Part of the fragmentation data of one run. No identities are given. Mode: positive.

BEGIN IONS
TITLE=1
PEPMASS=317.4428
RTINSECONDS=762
89.9845 68
97.0988 73
102.9601 80
106.0841 74
149.0626 64
166.0552 70
199.1278 79
201.9394 64
224.1314 76
226.1553 86
242.0518 77
242.1366 100
243.1591 80
269.0175 67
292.0584 89
297.3019 91
313.3213 77
315.8655 67
END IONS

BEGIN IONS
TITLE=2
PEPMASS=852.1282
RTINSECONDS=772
213.1319 4
252.2048 5
289.1095 5
303.1451 4
364.0590 5
364.1577 6
421.9083 6
436.3945 6
437.1917 100
437.3384 4
438.1987 16
439.1997 12
617.7305 4
790.2537 4
807.9406 4
END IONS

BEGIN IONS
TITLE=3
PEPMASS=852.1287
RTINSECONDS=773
158.1766 8
163.0680 11
264.9294 8
269.9266 7
304.1327 9
364.1876 7
424.0436 10
437.1934 100
438.1985 25
438.2645 8
501.3881 7
534.8538 10
752.1669 7
765.2277 5
775.1691 7
808.0131 9
808.9995 5
815.2395 6
END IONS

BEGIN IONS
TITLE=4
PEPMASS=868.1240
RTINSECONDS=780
145.0490 4
239.1608 4
286.0045 5
301.7114 5
396.0041 4
417.7282 4
437.1854 9
438.2273 5
452.5187 4
453.1688 100
454.1722 17
454.7220 4
455.1697 23
456.1686 6
613.0393 4
689.7595 5
809.6514 4
866.0319 4
END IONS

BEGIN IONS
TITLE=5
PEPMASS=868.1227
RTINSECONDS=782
69.0195 2
345.1916 2
437.1961 7
453.1697 100
454.1714 42
455.1687 16
456.1740 5
END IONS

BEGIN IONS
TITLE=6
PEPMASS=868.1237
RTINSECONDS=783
437.1889 3
438.1883 2
453.1679 100
454.1728 30
455.1686 13
456.1703 5
END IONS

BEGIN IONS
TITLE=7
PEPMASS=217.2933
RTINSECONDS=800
101.8729 41
111.1146 100
120.1594 41
136.8508 49
154.0341 40
159.0471 60
167.0126 71
176.9705 44
179.8243 52
188.8152 47
END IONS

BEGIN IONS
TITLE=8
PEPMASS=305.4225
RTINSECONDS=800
138.0660 83
170.0602 62
194.0949 60
201.9417 62
237.8777 71
239.1664 100
241.2221 79
263.9048 62
282.7518 62
286.2989 85
END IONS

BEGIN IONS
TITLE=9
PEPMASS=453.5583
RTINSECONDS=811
212.1396 81
237.1568 96
268.8622 77
315.1635 100
337.0470 75
405.2036 73
411.0152 96
451.3065 83
END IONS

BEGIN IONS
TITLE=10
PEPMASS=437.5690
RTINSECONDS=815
157.0408 34
195.1382 38
220.1749 35
223.7584 50
231.1180 48
247.1787 40
280.8785 41
301.2161 34
301.6962 34
323.1937 43
325.1674 36
333.1804 39
338.4046 49
371.0283 37
383.3078 47
402.3546 47
421.3618 55
422.3779 100
END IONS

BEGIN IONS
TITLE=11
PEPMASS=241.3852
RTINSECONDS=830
52.9484 75
165.0862 82
171.9009 82
173.1892 100
198.9296 63
211.9658 66
220.9687 59
225.1463 60
239.1618 56
END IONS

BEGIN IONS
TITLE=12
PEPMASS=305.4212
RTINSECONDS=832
50.9340 51
67.9758 46
88.0149 42
219.9908 49
264.1266 45
274.1889 67
280.8787 100
288.8889 51
303.1392 88
END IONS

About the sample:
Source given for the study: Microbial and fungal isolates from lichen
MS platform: maXis
Material: agar culture extract
Project: Lichen isolates
